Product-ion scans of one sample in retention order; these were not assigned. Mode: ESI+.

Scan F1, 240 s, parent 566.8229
strong (>30%): 130.055 147.078 159.094 199.182 227.176 248.121 256.142 284.140 340.259 531.258
medium (5-30%): 136.078 185.167 213.158 228.178 230.120 231.093 257.149 263.138 341.256 385.185 513.245 532.259

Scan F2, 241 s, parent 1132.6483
strong (>30%): 531.256 532.257
medium (5-30%): 227.176 248.125 284.139 340.255 385.182 439.325 440.328 489.307 513.210 513.252 574.397 602.386 694.321 695.328 1132.652
weak (<5%): 376.217 503.311 533.255

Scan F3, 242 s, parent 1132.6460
strong (>30%): 531.259 694.314
medium (5-30%): 227.176 230.118 248.127 284.137 340.258 385.153 434.211 439.325 489.289 497.228 513.246 531.122 532.205 532.253 574.397 603.397 622.044 695.304 987.574 1132.645

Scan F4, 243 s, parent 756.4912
strong (>30%): 199.180 227.176 286.139 399.224 512.307
medium (5-30%): 227.138 228.174 229.121 245.181 258.145 267.232 287.145 295.210 295.235 340.257 353.219 354.210 371.230 400.220 467.283 484.314 625.380

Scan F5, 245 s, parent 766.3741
strong (>30%): 229.156
medium (5-30%): 120.086 183.151 230.160 231.161 344.180 448.170
weak (<5%): 144.081 171.094 185.089 213.083

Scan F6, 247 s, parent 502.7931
strong (>30%): 159.093 199.181 227.175 256.143 284.139
medium (5-30%): 120.069 130.068 136.078 185.167 200.184 211.146 213.162 228.177 257.145 263.143 289.119 324.228 326.243 340.258 376.222 385.187 403.193

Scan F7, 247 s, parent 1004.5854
strong (>30%): 227.177 340.258 403.197 439.328
medium (5-30%): 256.145 284.138 306.144 326.240 376.222 385.186 390.236 404.200 440.333 489.305 490.309 503.325 566.262 567.269 574.395 602.387 603.394 1004.590

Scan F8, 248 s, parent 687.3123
strong (>30%): 132.083 207.114 251.155 279.149 307.144 378.179
medium (5-30%): 120.083 134.100 159.080 208.114 223.108 235.108 280.154 300.132 308.144 310.136 322.191 350.187 379.180 447.200 448.209 465.210

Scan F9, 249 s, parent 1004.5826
strong (>30%): 284.138 340.254 403.199
medium (5-30%): 227.175 256.142 326.225 341.271 376.224 385.178 390.238 404.193 411.326 439.329 440.337 458.302 461.310 489.308 566.257 567.258 574.405 602.394 1004.575

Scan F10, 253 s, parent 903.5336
strong (>30%): 227.176 302.152 340.256 489.308
medium (5-30%): 199.181 213.165 261.130 302.059 303.154 326.249 376.201 376.233 390.244 439.329 465.160 465.213 466.205 490.296 490.314 503.333 602.390 603.406

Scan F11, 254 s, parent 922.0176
strong (>30%): 922.022
medium (5-30%): 227.106 393.191 531.237 558.227 587.198 614.133 622.038 703.880 737.268 882.105

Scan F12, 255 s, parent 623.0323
strong (>30%): 477.989 540.005 558.018 623.032
medium (5-30%): 289.944 331.954 351.960 393.970 413.978 415.973 455.986 457.982 475.993 541.006
weak (<5%): 125.994 287.946 290.924 291.941 333.952 353.953 373.965 478.993

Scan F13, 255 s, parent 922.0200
strong (>30%): 922.019
medium (5-30%): 120.074 198.113 213.113 302.149 358.776 542.177 542.266 558.247 611.312 789.942 876.341

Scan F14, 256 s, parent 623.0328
strong (>30%): 477.989 540.006 558.016 623.032
medium (5-30%): 269.935 289.944 329.961 331.953 351.960 353.957 393.970 395.963 413.974 415.974 455.989 457.984 475.995 541.008
weak (<5%): 290.924 333.948 478.989 559.020

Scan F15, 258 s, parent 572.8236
strong (>30%): 147.078 211.183 239.175 352.257
medium (5-30%): 130.065 159.095 183.189 212.178 213.084 231.097 240.178 248.122 256.144 284.140 324.270 337.242 353.260 385.185 386.190 451.328 513.236 531.267

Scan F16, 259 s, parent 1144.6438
strong (>30%): 352.261 451.314 531.254
medium (5-30%): 239.176 248.119 284.141 285.132 385.178 452.299 452.334 462.289 513.248 531.171 532.260 533.265 538.285 561.287 614.397 694.315 695.329 1091.542 1092.538

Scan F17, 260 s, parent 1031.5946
strong (>30%): 462.268 463.263 480.271 498.292
medium (5-30%): 337.251 462.169 462.215 464.264 481.238 481.287 482.280 499.288 516.277 560.267
weak (<5%): 319.241 465.265

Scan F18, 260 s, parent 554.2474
strong (>30%): 554.246
medium (5-30%): 255.211 518.234 536.225
weak (<5%): 186.133 199.989 209.122 213.167 241.997 255.179 293.248 294.123 339.140 394.254 413.276 447.192 500.211 502.252 520.273 534.166 537.221 538.269

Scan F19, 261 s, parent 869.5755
strong (>30%): 227.176 286.140 399.217 512.311 513.309 625.397 869.579
medium (5-30%): 199.182 258.153 267.244 340.258 371.228 400.199 400.222 455.286 467.286 484.305 494.288 513.249 597.401 626.388 738.476

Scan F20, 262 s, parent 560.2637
strong (>30%): 560.265
medium (5-30%): 126.021 169.991 215.146 251.152 255.214 558.250
weak (<5%): 121.104 138.031 143.088 145.102 147.082 171.135 226.118 227.179 237.153 272.074 286.174 356.108 379.219 403.121 504.314

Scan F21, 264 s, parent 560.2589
strong (>30%): 560.262
medium (5-30%): 126.012 161.132 256.131 504.301 525.234 558.253
weak (<5%): 144.104 199.160 213.170 243.114 255.197 274.133 313.184 412.028 426.673 427.287

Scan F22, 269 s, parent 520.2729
strong (>30%): 148.007
medium (5-30%): 126.020 169.105 185.130 198.160 208.057 230.040 255.162 255.209 337.244 377.253 448.251 464.231 484.242 485.243 486.221
weak (<5%): 149.995 229.161 259.167 266.207 338.255 465.990

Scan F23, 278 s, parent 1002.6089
strong (>30%): 464.281 465.285
medium (5-30%): 466.283 482.291
weak (<5%): 483.295

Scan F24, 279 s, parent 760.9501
strong (>30%): 464.280 465.284 486.264 522.286
medium (5-30%): 466.284 482.289 487.264 504.274 505.278 523.289 524.284

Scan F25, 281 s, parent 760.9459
strong (>30%): 464.282 465.284 522.286
medium (5-30%): 466.282 482.293 483.297 486.264 487.263 504.274 505.280 523.291
weak (<5%): 339.269 524.296

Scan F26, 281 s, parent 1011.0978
strong (>30%): 464.282 482.290 522.285
medium (5-30%): 465.285 466.275 483.293 500.303 504.272 523.286 524.292 999.608
weak (<5%): 486.259 501.301 505.272 1000.601

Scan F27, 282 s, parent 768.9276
strong (>30%): 464.280 465.286 522.289
medium (5-30%): 201.168 339.270 466.290 482.297 486.263 502.232 504.277 523.287
weak (<5%): 208.068 482.263 544.265

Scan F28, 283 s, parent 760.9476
strong (>30%): 464.282 504.274 522.285
medium (5-30%): 465.286 466.286 482.293 486.264 487.267 505.279 523.289 524.287

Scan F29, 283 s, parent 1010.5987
strong (>30%): 464.284 482.293 522.287
medium (5-30%): 465.284 466.280 482.208 483.297 500.301 504.271 523.226 523.290 524.285 999.615
weak (<5%): 505.283 522.174 1000.623

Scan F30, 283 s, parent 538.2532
strong (>30%): 538.250
medium (5-30%): 502.232 520.241 521.245
weak (<5%): 159.087 215.174 225.143 229.109 355.148 360.158 373.181 399.194 443.317 486.261 502.181 503.173 503.225 504.222 520.112 522.244 529.244 529.757

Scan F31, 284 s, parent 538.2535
strong (>30%): 538.252
medium (5-30%): 502.225 520.237 521.230
weak (<5%): 120.087 219.128 227.173 279.991 349.156 355.141 399.201 399.228 461.348 486.273 502.156 503.220 504.255 520.116 522.235 536.232

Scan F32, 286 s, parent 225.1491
strong (>30%): 225.149
medium (5-30%): 137.135 151.078 165.118 167.072 177.092 191.002 195.099 196.102 207.031 208.039 209.015 210.129
weak (<5%): 105.075 109.067 122.031 149.098 157.074 192.006 193.003 210.089 217.245

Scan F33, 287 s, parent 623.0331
strong (>30%): 477.988 540.007 558.016 623.031
medium (5-30%): 289.943 329.958 331.952 351.958 353.952 393.970 395.966 413.978 415.972 455.988 457.982 475.994 478.988 541.008
weak (<5%): 287.947 291.943 311.945 373.965

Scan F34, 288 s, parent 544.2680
strong (>30%): 544.265
weak (<5%): 95.086 159.078 215.186 237.111 253.202 255.209 301.150 355.178 367.217 411.323 503.256 526.104 526.262 541.250 542.246

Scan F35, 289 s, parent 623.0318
strong (>30%): 477.987 540.006 558.018 623.032
medium (5-30%): 287.947 289.944 329.959 331.953 351.960 393.967 413.974 415.976 455.987 457.981 475.993 541.010
weak (<5%): 269.937 290.926 291.940 309.952 353.955 373.966

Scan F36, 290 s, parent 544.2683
strong (>30%): 544.269
weak (<5%): 109.105 110.010 119.086 120.094 128.007 161.126 163.158 253.196 254.203 255.213 271.208 339.178 347.973 364.329 368.710 393.301 411.330 487.122 520.239 526.221 542.258

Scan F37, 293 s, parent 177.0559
strong (>30%): 121.031 149.026
medium (5-30%): 150.027

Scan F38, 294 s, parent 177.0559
strong (>30%): 121.032 149.025
medium (5-30%): 150.026
weak (<5%): 122.036

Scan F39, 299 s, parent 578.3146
strong (>30%): 148.004 542.292
medium (5-30%): 142.935 258.041 417.280 524.278 538.234 543.290 544.307 556.242 560.276
weak (<5%): 420.169 543.197

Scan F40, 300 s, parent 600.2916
strong (>30%): 600.292
medium (5-30%): 135.084 335.211 335.265 336.106 337.096 536.234 537.226 544.256 554.261 556.279 597.223 597.289 598.262
weak (<5%): 102.093 170.030 333.237 443.241

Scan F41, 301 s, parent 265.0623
strong (>30%): 152.065 189.032 265.063
medium (5-30%): 143.025 153.070 159.023 169.069 171.024 171.083 190.035 233.036
weak (<5%): 154.074

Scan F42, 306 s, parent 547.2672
strong (>30%): 142.939 427.317
medium (5-30%): 133.970 144.082 160.956 203.114 253.155 255.213 317.126 375.305 395.313 412.214 413.342 428.308 493.997 495.002 524.285 531.289 544.271 545.235 545.279

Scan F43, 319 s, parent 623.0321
strong (>30%): 477.989 540.005 558.016 623.031
medium (5-30%): 269.936 289.949 331.952 351.959 393.969 413.977 415.971 455.986 457.981 475.994 541.009
weak (<5%): 125.995 287.947 290.929 291.938 353.957 373.964 395.967

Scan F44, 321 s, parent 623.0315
strong (>30%): 477.990 540.006 558.016 623.030
medium (5-30%): 289.944 329.959 331.956 351.961 393.969 395.967 413.976 415.974 455.987 457.987 475.994 478.982 541.011
weak (<5%): 290.926 309.947 311.948 353.958 373.965

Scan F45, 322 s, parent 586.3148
strong (>30%): 586.315
medium (5-30%): 584.296
weak (<5%): 151.071 175.067 185.055 203.121 253.220 302.040 308.175 366.129 516.875 556.259 558.014 565.289 568.284 580.296 581.272 583.290 584.089 584.206

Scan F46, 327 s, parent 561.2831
strong (>30%): 142.941 148.005 528.312
medium (5-30%): 441.319 442.339 529.315 546.325 561.285
weak (<5%): 403.285 506.322 528.140

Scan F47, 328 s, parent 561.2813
strong (>30%): 142.940 148.005
medium (5-30%): 441.331 526.258 528.307 546.326 561.279
weak (<5%): 144.937 160.955 526.298 529.303

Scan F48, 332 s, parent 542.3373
strong (>30%): 184.074
medium (5-30%): 104.109 126.025 135.118 161.135 175.154 201.165 215.180 229.194 250.110 381.315 441.334 442.338 459.337 506.332 507.324
weak (<5%): 105.116 145.106 189.164 243.208 358.209 460.351

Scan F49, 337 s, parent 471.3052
strong (>30%): 471.306
medium (5-30%): 453.277 453.302
weak (<5%): 121.071 133.040 142.130 193.014 246.980 337.211 358.138

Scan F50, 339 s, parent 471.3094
strong (>30%): 471.306
medium (5-30%): 120.056 123.099 258.134 323.112 351.245 453.289

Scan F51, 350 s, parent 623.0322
strong (>30%): 477.989 540.007 623.032
medium (5-30%): 289.943 331.954 351.961 353.956 393.971 413.975 415.972 455.987 457.980 475.994 541.007 558.017
weak (<5%): 478.990

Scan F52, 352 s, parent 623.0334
strong (>30%): 477.987 540.007 623.033
medium (5-30%): 269.939 289.944 290.928 309.951 331.955 333.954 351.959 353.958 373.962 393.970 395.966 413.976 415.970 455.988 475.994 478.993 541.013 558.015 559.024

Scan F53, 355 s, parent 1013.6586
strong (>30%): 104.110 459.247 518.321
medium (5-30%): 184.070 460.255 496.335 519.322 520.322
weak (<5%): 518.183 1013.671

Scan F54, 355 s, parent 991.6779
strong (>30%): 184.074 496.339
medium (5-30%): 104.111 478.325 497.340 498.335 518.317
weak (<5%): 459.250

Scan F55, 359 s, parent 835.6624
strong (>30%): 364.060 509.086 509.588 518.092 518.593
medium (5-30%): 346.052 355.055 373.066 510.089 510.591 519.096 529.600 530.102
weak (<5%): 365.065

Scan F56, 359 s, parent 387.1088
strong (>30%): 327.077
medium (5-30%): 153.072 233.037 251.047 328.081
weak (<5%): 229.100

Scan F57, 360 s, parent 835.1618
strong (>30%): 364.060 373.068 509.087 509.588 518.090 518.596
medium (5-30%): 355.055 365.068 510.089 519.095 529.601 530.102
weak (<5%): 346.055 510.585

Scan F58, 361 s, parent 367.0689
strong (>30%): 233.038 327.076
medium (5-30%): 135.118 149.135 152.064 153.072 169.066 212.966 215.027 229.101 245.053 248.984 251.048 266.989 325.008 328.082 343.022 344.014
weak (<5%): 105.069 161.133 228.083 288.991

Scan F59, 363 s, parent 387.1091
strong (>30%): 327.077
medium (5-30%): 152.063 153.072 233.036 251.046 328.079
weak (<5%): 229.100

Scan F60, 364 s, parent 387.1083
strong (>30%): 327.077
medium (5-30%): 152.063 153.071 233.037 251.047 328.077 349.057
weak (<5%): 215.026 228.096 229.101

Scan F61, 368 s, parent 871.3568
strong (>30%): 545.286
medium (5-30%): 142.936 184.069 327.084 349.063 350.066 459.248 485.203 545.168 546.227 546.283 547.286
weak (<5%): 135.010 164.961 344.361 350.023 392.914 473.260 485.274 542.328 544.277

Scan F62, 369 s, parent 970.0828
strong (>30%): 349.060 644.010
medium (5-30%): 107.964 198.874 239.076 250.892 348.982 350.066 367.063 390.050 471.279 530.362
weak (<5%): 492.228

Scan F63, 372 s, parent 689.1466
strong (>30%): 349.058 363.073 365.136
medium (5-30%): 350.062 364.078 366.138
weak (<5%): 381.085

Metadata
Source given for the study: animalia
MS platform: maXis
Preparation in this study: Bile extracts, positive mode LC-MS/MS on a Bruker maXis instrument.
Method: positive mode LC-MS/MS, maXis
Material: bile
Title: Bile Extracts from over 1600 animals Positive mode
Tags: Bile Acids, Animals, Bile Salts
